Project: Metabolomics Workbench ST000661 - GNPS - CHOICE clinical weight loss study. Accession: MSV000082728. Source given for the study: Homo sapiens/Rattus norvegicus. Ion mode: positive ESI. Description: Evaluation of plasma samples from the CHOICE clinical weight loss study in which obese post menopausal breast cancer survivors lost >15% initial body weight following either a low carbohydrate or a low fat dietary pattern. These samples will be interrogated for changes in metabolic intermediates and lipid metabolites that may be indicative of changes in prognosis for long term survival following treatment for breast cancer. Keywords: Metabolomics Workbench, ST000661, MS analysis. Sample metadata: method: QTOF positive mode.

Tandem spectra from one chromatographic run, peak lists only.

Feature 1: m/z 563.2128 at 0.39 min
<MZ>563.212 445.186 503.187 545.206 417.194 485.189 444.174 359.120 358.137 444.193 341.110 443.161 527.184 443.172 503.007 189.102 509.177 341.130 503.074 215.077 457.196 399.115 398.991 503.243 217.122 480.924 221.074 367.064 297.086 545.238 545.048 231.109 481.077 200.098 177.010 175.047</MZ>
<intensity>100 89 67 53 23 18 14 13 11 10 10 7 7 6 6 5 5 5 5 5 5 4 4 4 4 3 3 3 3 2 2 2 2 2 2 2</intensity>

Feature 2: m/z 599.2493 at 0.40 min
<MZ>599.246 299.139 517.016 581.237 353.054 517.223 435.009 268.996 271.000 186.993 292.957 538.968 313.118 539.151 433.208 189.050 189.001 283.124 571.235 539.210 539.082 287.139 476.183 446.192 244.958 517.061 433.003 271.055 270.002 538.939 434.004 128.954 516.924 255.117 299.108 375.007</MZ>
<intensity>100 20 12 8 7 7 7 6 6 5 5 4 4 4 4 3 3 3 3 3 3 3 2 2 2 2 2 2 2 2 2 2 2 2 1 1</intensity>

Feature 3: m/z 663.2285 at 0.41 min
<MZ>663.236 445.185 545.205 503.189 444.172 563.209 645.202 527.195 300.946 646.265 603.023 276.908 482.939 417.188 341.106 443.176 627.216 269.004 564.933 284.975 499.012 482.928 649.293 645.138 498.854 602.980 603.070 343.105 335.017 506.941 499.073 485.195 439.130 260.929 315.100 541.151</MZ>
<intensity>100 22 18 10 9 8 6 5 4 4 4 4 3 3 3 3 2 2 2 2 2 2 2 2 2 2 2 2 2 2 2 2 2 2 1 1</intensity>

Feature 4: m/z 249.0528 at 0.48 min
<MZ>249.052 231.140 136.074 124.117 93.075 166.916 166.948 143.089</MZ>
<intensity>100 16 12 10 8 5 4 2</intensity>

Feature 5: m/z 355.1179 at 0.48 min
<MZ>355.120 338.094 196.869 160.063 145.099 294.920 294.991 295.011 143.082 301.159 272.949 247.092 159.118 312.249 296.131</MZ>
<intensity>100 19 13 8 8 7 5 5 5 4 3 3 3 2 2</intensity>

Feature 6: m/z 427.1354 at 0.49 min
<MZ>232.990 427.131 354.049 410.108 382.982 344.984 326.019 299.147 233.073 308.015 144.923 410.143 345.080</MZ>
<intensity>100 32 14 7 6 5 5 5 5 3 2 1 1</intensity>

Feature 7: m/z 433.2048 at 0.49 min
<MZ>433.204 155.072 195.035 217.103 389.199 389.175 173.077 334.930 239.131 350.895 59.068 111.051 116.963 415.194 195.063 137.053 137.071 238.999</MZ>
<intensity>100 24 12 8 8 7 5 3 2 2 2 2 2 2 1 1 1 1</intensity>

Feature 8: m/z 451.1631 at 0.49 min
<MZ>434.209 451.165 155.069 395.098 433.207 331.124 173.079 339.040 434.256 232.984 390.183 387.205 331.154 217.104 200.118 156.075 218.108 331.138 175.020</MZ>
<intensity>100 51 19 15 11 6 4 3 3 3 3 3 3 2 2 1 1 1 1</intensity>

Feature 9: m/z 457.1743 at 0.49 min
<MZ>457.169 397.005</MZ>
<intensity>100 12</intensity>

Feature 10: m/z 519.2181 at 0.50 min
<MZ>341.108 195.038</MZ>
<intensity>100 15</intensity>

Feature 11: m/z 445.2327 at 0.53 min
<MZ>445.236 59.065 443.238 401.170 271.206 253.193 195.033 399.182 429.074 400.166 427.284 357.115 255.115 251.113 225.171 347.030</MZ>
<intensity>100 28 8 6 6 5 3 2 2 2 1 1 1 1 1 1</intensity>

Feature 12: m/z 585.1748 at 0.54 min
<MZ>585.171 381.095 423.093 567.165 299.140 298.128 355.070 524.975 380.082 297.121 195.035 299.123 269.069 300.146 567.195 477.181 464.147 373.066 371.054 541.279 301.142 296.125 292.145 497.201 463.206 391.148 116.970 295.049 173.077 270.138 423.126 355.095</MZ>
<intensity>100 10 10 7 7 6 6 5 5 5 4 3 2 2 2 1 1 1 1 1 1 1 1 1 1 1 1 1 1 1 1 1</intensity>

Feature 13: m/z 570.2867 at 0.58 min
<MZ>195.036 570.289 116.969 134.979 376.259 152.989</MZ>
<intensity>100 63 13 2 2 1</intensity>

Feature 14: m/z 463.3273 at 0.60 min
<MZ>463.328 376.261 444.989 445.334 292.200 209.128 88.077 302.185 116.964 445.152 195.038 313.218 342.026 70.070 195.030 149.028</MZ>
<intensity>100 71 9 8 7 7 6 4 3 3 3 2 1 1 1 1</intensity>

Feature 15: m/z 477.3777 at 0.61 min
<MZ>477.377 376.259 102.129 459.304 195.042 417.191 387.157 377.262 101.071 101.109 475.860 102.097 378.263 195.030 59.063 101.120 60.086</MZ>
<intensity>100 51 30 7 4 4 3 3 2 2 2 2 2 1 1 1 1</intensity>

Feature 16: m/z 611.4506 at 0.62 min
<MZ>611.451 376.260 219.174 609.523 386.187 236.157 203.145 195.042 196.042 235.059</MZ>
<intensity>100 51 28 2 2 1 1 1 1 1</intensity>

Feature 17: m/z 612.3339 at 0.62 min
<MZ>237.083 612.336 195.037 116.967 377.263 376.258 219.172 314.158 571.088 220.175 550.227 237.736 237.125 511.050</MZ>
<intensity>100 35 33 6 6 5 4 3 3 2 2 1 1 1</intensity>

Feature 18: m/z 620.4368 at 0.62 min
<MZ>245.187 244.228 620.434 245.229 426.195 245.163 560.283 185.130</MZ>
<intensity>100 81 77 57 23 16 11 5</intensity>

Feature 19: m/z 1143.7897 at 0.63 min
<MZ>393.286 768.539 376.260 751.512 1143.794 392.066 768.475 392.049 434.319</MZ>
<intensity>100 96 59 30 24 2 1 1 1</intensity>

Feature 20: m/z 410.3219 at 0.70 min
<MZ>357.280 149.023 410.326 393.230 375.291 309.173 161.134 215.179 163.147 247.165 339.266 321.264 279.157 261.153 113.134 261.174 327.186 221.149 135.115 167.036 175.146 71.089 133.104 243.204 339.287 229.193 393.284 149.132 59.065 95.087 221.169 187.150 185.138 285.093 375.270 393.316</MZ>
<intensity>100 45 24 23 16 13 7 7 6 5 5 5 4 4 4 3 3 3 3 3 3 2 2 2 2 2 2 2 2 2 2 2 2 2 2 1</intensity>

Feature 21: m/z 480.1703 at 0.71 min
<MZ>195.037 407.098 463.171 286.142 116.968 463.155 398.241 351.043 427.331 407.124 480.169 201.055 438.892 405.008 463.201 134.979 462.202 195.068 357.942</MZ>
<intensity>100 29 22 20 16 12 11 11 9 7 5 5 5 4 3 3 2 2 2</intensity>

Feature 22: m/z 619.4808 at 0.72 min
<MZ>244.228 619.480 559.210 503.160 425.152 559.239 558.212 446.074 502.138 559.179 601.283 195.040 503.134 425.254 559.097 541.211 447.090 226.216 314.119 559.292 201.113 100.077 195.046</MZ>
<intensity>100 52 27 12 9 7 7 6 5 4 4 4 3 3 3 3 3 2 2 2 2 1 1</intensity>

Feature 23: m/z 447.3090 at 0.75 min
<MZ>429.895 447.309 387.193 353.189 165.031 391.105 273.221 331.131 391.141 255.210 297.128 319.927 195.036 429.335 241.062 208.954 98.985 318.923 147.117 175.015 335.044 161.135 253.089 59.066 429.299 401.308 411.324 371.056 159.123 209.955 116.968 335.076 401.337 161.036 128.067 287.234</MZ>
<intensity>100 96 81 74 58 56 55 47 42 34 31 24 23 22 19 17 15 15 12 12 12 9 9 9 7 7 6 6 6 5 5 5 5 5 5 5</intensity>

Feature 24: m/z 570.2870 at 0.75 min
<MZ>195.036 570.287 116.969 528.853 134.978 152.989 376.262</MZ>
<intensity>100 87 12 4 3 2 2</intensity>

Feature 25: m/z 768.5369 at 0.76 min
<MZ>376.260 393.285 768.545 751.515 708.174 392.252 375.074 195.035 398.234 393.254 116.967 706.361</MZ>
<intensity>100 66 18 17 4 4 3 3 2 2 1 1</intensity>

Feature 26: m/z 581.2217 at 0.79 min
<MZ>195.036 581.224 116.969 295.108 253.096 537.247 463.212 371.053 134.980 297.125 521.216</MZ>
<intensity>100 68 10 6 3 3 2 2 2 2 1</intensity>

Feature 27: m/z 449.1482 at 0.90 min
<MZ>393.088 449.147 431.893 337.026 98.986 321.926 260.987 208.955 255.001 163.014 320.910 319.927 83.050 210.949 208.942 195.037 151.018</MZ>
<intensity>100 55 54 43 13 9 8 5 5 4 3 3 2 1 1 1 1</intensity>

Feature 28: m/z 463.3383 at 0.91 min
<MZ>463.338 59.065 445.334 195.031 399.334 195.039 421.188 303.232 161.100</MZ>
<intensity>100 97 76 21 17 12 11 5 4</intensity>

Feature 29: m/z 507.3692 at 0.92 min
<MZ>507.366 451.163 195.036 395.096 331.130 339.246 433.147 319.230 223.133 387.218 337.241 175.013 315.234 472.341 404.276 387.195 335.286 321.025 223.076 165.033 152.989</MZ>
<intensity>100 74 34 28 25 17 15 14 10 8 7 7 7 6 6 6 4 4 3 3 1</intensity>

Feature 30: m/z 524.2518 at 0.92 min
<MZ>451.162 395.100 331.128 524.254 387.195 433.155 377.093 507.230 339.041 165.034 449.786 369.181 275.070 175.016 231.078</MZ>
<intensity>100 17 12 10 8 8 7 6 3 2 2 2 2 1 1</intensity>

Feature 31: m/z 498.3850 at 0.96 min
<MZ>481.172 425.119 463.342 498.389 445.321 195.033 425.108 304.298 397.116 189.162</MZ>
<intensity>100 39 30 14 13 11 6 5 5 4</intensity>

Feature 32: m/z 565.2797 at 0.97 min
<MZ>371.053 565.280 195.036 329.009 509.214 311.000 116.968 59.064 353.041 268.949 506.228 295.003 159.015</MZ>
<intensity>100 34 29 10 7 5 3 3 3 3 1 1 1</intensity>

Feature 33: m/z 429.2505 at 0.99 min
<MZ>429.256 59.062 195.039 98.986 371.075 59.071 371.049 116.968 341.157 411.330 235.066 157.001</MZ>
<intensity>100 24 17 9 8 7 6 5 5 3 2 2</intensity>

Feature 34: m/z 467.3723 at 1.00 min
<MZ>273.262 272.258 431.353 467.370 413.340 449.355 403.360 393.079 407.168 394.095 450.148 389.341 450.172 265.221 407.149 338.024 395.325 100.079 317.252 273.297 273.023 263.202 254.238 432.361 394.118 385.335 351.091 301.220 133.100 279.232</MZ>
<intensity>100 42 26 20 16 14 11 5 4 4 3 3 3 3 3 2 2 2 2 2 2 2 1 1 1 1 1 1 1 1</intensity>

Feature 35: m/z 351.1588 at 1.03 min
<MZ>277.087 193.064 351.154 231.082 233.059 202.073 259.075 133.030 203.082 193.081 295.100 221.047 205.070 165.068 218.070 221.094 149.026</MZ>
<intensity>100 63 39 26 20 19 17 17 15 14 11 9 8 8 6 3 2</intensity>

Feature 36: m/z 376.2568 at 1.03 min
<MZ>341.271 302.186 256.950 294.008 358.276 315.985</MZ>
<intensity>100 42 39 31 23 11</intensity>

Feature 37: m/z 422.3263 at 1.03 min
<MZ>422.325 405.156 349.098 381.135 85.034 399.139 321.193 149.024 405.187 293.047 195.034 405.197 95.088 175.014 81.081 119.026 293.037 67.062 144.105 116.966</MZ>
<intensity>100 42 39 10 7 5 5 4 4 3 3 3 3 2 2 1 1 1 1 1</intensity>

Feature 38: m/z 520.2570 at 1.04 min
<MZ>503.236 520.262 447.164 217.097 184.075 392.306 460.185 478.206 165.032</MZ>
<intensity>100 23 12 11 4 3 3 2 2</intensity>

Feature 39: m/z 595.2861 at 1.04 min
<MZ>595.289 401.193 195.041 401.215 539.240 59.061 59.070 593.397 578.210 217.013</MZ>
<intensity>100 54 14 7 6 5 4 4 2 1</intensity>

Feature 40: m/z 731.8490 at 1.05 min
<MZ>714.820 172.976 731.848 394.914 396.908 284.940 282.943 320.921 392.918 602.853 174.972 286.940 714.892 394.890</MZ>
<intensity>100 12 12 10 9 7 7 4 3 3 2 2 2 1</intensity>
